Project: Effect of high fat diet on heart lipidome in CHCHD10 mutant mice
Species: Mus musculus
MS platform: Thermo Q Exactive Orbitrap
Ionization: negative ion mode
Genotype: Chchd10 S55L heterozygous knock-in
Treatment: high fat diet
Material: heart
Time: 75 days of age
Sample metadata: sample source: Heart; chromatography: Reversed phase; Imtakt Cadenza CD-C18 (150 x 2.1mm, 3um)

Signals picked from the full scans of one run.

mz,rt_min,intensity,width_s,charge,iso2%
430.0442,2.00,2.2e6,7,1,-
249.0222,2.00,1.9e6,7,-,-
335.0613,2.00,1.8e6,8,1,-
414.0705,2.00,1.5e6,6,1,-
351.0351,2.00,1.4e6,7,1,-
293.0332,2.00,1.3e6,7,-,-
293.0495,2.00,1.2e6,6,-,-
341.0062,2.00,1.0e6,7,-,-
325.0324,2.00,1.0e6,7,-,-
309.0168,2.00,9.5e5,7,-,-
282.0846,2.00,9.5e5,8,1,-
207.9689,2.00,7.7e5,8,-,-
449.9493,2.00,6.2e5,6,-,-
368.0770,2.02,4.8e6,7,1,3
357.0554,2.02,3.6e6,6,1,3
302.0665,2.02,6.5e5,8,1,25
436.0983,2.02,6.2e5,6,-,-
514.2845,2.04,6.2e6,8,1,4
279.0391,2.04,3.7e6,8,1,34
243.0623,2.04,2.1e6,9,1,-
289.0680,2.04,7.0e5,8,1,-
226.9966,2.06,8.6e5,8,-,-
333.0943,2.08,1.9e6,6,1,1
269.0880,2.08,1.2e6,8,1,-
277.0738,2.11,1.5e6,8,1,-
217.0121,2.11,9.3e5,7,1,20
218.1035,2.11,9.1e5,7,1,-
374.2454,3.29,2.1e6,8,1,3
420.2513,3.29,1.3e6,8,1,4
437.2413,3.29,9.6e5,8,1,4
568.2694,4.32,8.3e5,10,1,7
619.2897,4.46,1.1e7,10,1,8
311.1691,4.52,1.7e6,15,1,5
595.2901,4.56,1.4e6,9,1,7
507.2731,4.97,1.4e6,8,1,5
680.3188,5.01,7.3e5,9,1,9
612.3312,5.03,1.2e7,8,1,8
621.3049,5.03,1.4e6,8,1,8
325.1843,5.19,2.3e6,22,1,5
507.2728,5.21,1.4e6,8,1,7
295.2278,5.21,8.1e5,11,1,3
524.2782,5.25,2.7e7,7,1,5
588.3309,5.25,1.9e7,8,1,7
592.2659,5.25,1.1e6,9,1,7
656.3185,5.25,9.6e5,8,1,11
1067.6108,5.25,8.3e5,6,1,21
605.3213,5.25,6.8e5,8,1,7
343.2278,5.34,8.7e5,7,1,2
564.3307,5.36,4.7e7,8,1,6
632.3182,5.36,2.1e6,8,1,7
504.3095,5.36,1.4e6,7,1,5
581.3209,5.36,1.4e6,7,1,6
1083.6634,5.36,1.3e6,6,1,23
621.3047,5.36,1.0e6,9,1,6
554.3021,5.36,8.0e5,8,1,31
616.3026,5.36,7.4e5,7,1,7
1043.6115,5.38,6.5e5,9,1,21
614.3466,5.40,2.2e6,7,1,6
1019.6114,5.42,6.6e5,7,1,-
500.2785,5.44,1.7e7,7,1,5
568.2657,5.44,9.8e5,8,1,-
552.2735,5.46,1.1e6,7,1,6
319.2278,5.56,1.9e7,7,1,2
476.2782,5.56,1.4e7,7,1,4
565.3341,5.56,7.9e6,8,-,-
571.2889,5.56,1.3e6,7,1,7
504.3098,5.56,1.0e6,8,1,5
387.2154,5.56,7.2e5,8,1,3
544.2661,5.56,6.9e5,8,1,-
995.6114,5.56,6.5e5,7,1,19
301.2173,5.56,6.4e5,7,1,-
526.2944,5.58,1.5e6,7,1,5
339.1999,5.65,2.0e6,20,1,4
590.3469,5.69,2.3e6,8,1,7
597.3051,5.69,1.4e6,8,1,6
614.3467,5.71,4.1e6,7,1,7
509.2885,5.73,3.0e6,8,1,5
483.2732,5.79,4.2e6,8,1,5
526.2943,5.89,6.6e6,7,1,6
540.3312,5.93,3.7e6,7,1,6
616.3627,6.01,1.1e6,8,1,8
634.3341,6.09,1.3e6,7,1,7
566.3464,6.11,1.7e7,8,1,6
583.3366,6.11,7.6e5,7,1,5
1061.6793,6.15,9.7e5,7,1,24
460.2834,6.15,8.4e5,7,1,-
540.3307,6.17,6.9e7,8,1,5
1035.6637,6.17,3.1e6,7,1,19
480.3097,6.17,3.0e6,8,1,4
557.3207,6.17,2.1e6,9,1,6
452.2783,6.17,8.5e5,7,1,-
608.3183,6.19,3.4e6,9,1,6
1103.6506,6.19,8.9e5,7,1,21
592.3028,6.19,7.8e5,9,1,-
528.3098,6.20,1.5e6,8,1,68
676.3057,6.20,6.9e5,9,1,-
1068.7228,6.26,6.9e5,7,1,21
641.3779,6.28,1.7e6,9,1,7
590.3805,6.28,1.0e6,9,1,8
573.3902,6.30,2.6e7,9,1,6
485.3378,6.30,4.3e6,7,1,4
572.3841,6.30,1.6e6,8,-,-
513.3691,6.30,8.4e5,9,1,9
566.3465,6.32,1.4e7,8,1,5
478.2939,6.32,2.7e6,8,1,-
592.3623,6.32,1.3e6,8,1,6
634.3339,6.34,9.9e5,9,1,6
452.2784,6.38,1.5e7,8,1,3
520.2657,6.38,1.2e6,8,1,4
993.6653,6.50,6.8e5,7,1,14
485.3377,6.52,3.6e7,8,1,4
553.3254,6.52,2.3e6,9,1,7
484.3316,6.52,2.3e6,8,-,-
971.6833,6.52,1.3e6,7,1,15
570.3160,6.52,9.6e5,8,1,-
447.0922,6.52,7.4e5,8,1,10
964.6389,6.53,1.3e6,7,1,20
592.3621,6.53,8.0e5,8,1,8
986.6212,6.53,6.2e5,7,1,16
478.2940,6.55,2.1e7,8,1,4
546.2815,6.55,1.4e6,9,1,2
524.3356,6.59,2.4e6,8,1,6
599.3204,6.61,3.8e7,8,1,7
667.3081,6.63,1.7e6,9,1,9
524.2997,6.69,1.9e6,9,1,4
698.2871,6.69,1.2e6,7,1,8
390.2687,6.75,7.8e5,7,1,4
526.3520,6.75,6.1e5,10,1,6
554.3469,6.77,1.2e6,8,1,6
504.2715,6.89,1.0e6,10,1,4
436.2837,6.91,9.6e6,7,1,3
511.3044,6.91,1.3e6,8,1,5
462.2998,7.05,4.7e6,10,1,4
466.2943,7.05,6.2e5,10,1,4
568.3629,7.17,2.5e6,10,1,6
704.3371,7.42,8.9e5,17,1,-
558.3333,7.44,1.5e6,14,1,31
297.2434,7.44,1.1e6,8,1,-
585.3519,7.46,2.8e6,14,1,-
1159.7130,7.46,1.7e6,10,1,21
637.3531,7.46,1.5e6,14,1,-
568.3619,7.48,1.2e8,10,1,6
1091.7257,7.48,7.1e6,8,1,20
508.3406,7.48,4.4e6,9,1,5
620.3339,7.48,9.0e5,15,-,-
1108.7162,7.48,7.1e5,12,1,27
480.3095,7.49,4.0e6,8,1,5
636.3495,7.53,4.6e6,15,-,-
485.0689,7.61,2.0e6,8,1,10
557.1086,7.61,9.9e5,8,1,16
1003.6737,7.77,6.5e5,10,1,21
480.3095,7.79,9.6e7,8,1,4
961.6267,7.79,8.2e6,8,1,17
548.2970,7.81,4.7e6,12,1,6
983.6086,7.81,3.0e6,8,1,16
578.2871,7.81,8.9e5,12,1,4
565.2876,7.83,1.9e6,12,1,-
616.2846,7.83,1.1e6,14,1,-
327.2331,7.92,1.2e6,8,1,3
602.3492,8.36,7.0e5,10,1,6
303.2333,8.40,1.2e6,11,1,3
464.3150,8.48,7.0e6,8,1,4
532.3027,8.48,8.7e5,10,1,5
311.1692,8.77,7.3e5,10,1,5
325.1847,8.77,7.0e5,10,1,5
279.2333,8.79,8.3e5,10,1,2
578.3491,8.81,6.6e5,9,1,-
604.3651,8.95,9.3e5,10,1,7
923.5076,9.20,1.6e6,11,1,15
465.3048,9.29,5.1e6,9,1,4
550.2829,9.29,5.9e5,10,1,4
923.5081,9.50,1.6e6,11,1,16
923.5082,9.81,1.5e6,11,1,15
311.1692,10.37,7.2e5,13,1,5
325.1847,10.37,6.5e5,13,1,6
281.2490,10.39,7.2e5,11,1,2
923.5082,11.47,1.0e6,13,1,16
854.4997,11.93,1.5e6,11,1,15
769.5042,12.26,2.1e6,11,1,13
830.4996,12.53,2.2e6,13,1,16
881.5206,12.69,8.1e5,12,1,17
1151.7085,13.27,6.2e5,12,1,24
898.5621,13.64,1.3e6,12,1,19
824.5463,13.64,6.5e5,12,1,14
769.5039,13.76,9.5e5,12,1,-
881.5204,13.76,8.1e5,13,1,-
839.5068,13.98,6.3e5,12,1,14
771.5190,14.00,5.5e6,13,1,13
806.4986,14.12,1.1e6,14,1,15
745.5507,14.16,2.1e6,13,1,13
874.5608,14.20,2.1e7,13,1,17
1010.5356,14.20,6.7e5,15,1,19
864.5325,14.20,6.5e5,14,1,45
942.5480,14.22,2.6e6,14,1,16
891.5507,14.22,1.4e6,15,1,17
832.5141,14.26,1.4e6,14,1,-
857.5190,14.39,1.2e7,12,1,16
925.5065,14.39,1.0e6,12,1,17
810.5086,14.45,9.9e5,13,1,15
883.5347,14.53,1.6e7,12,1,16
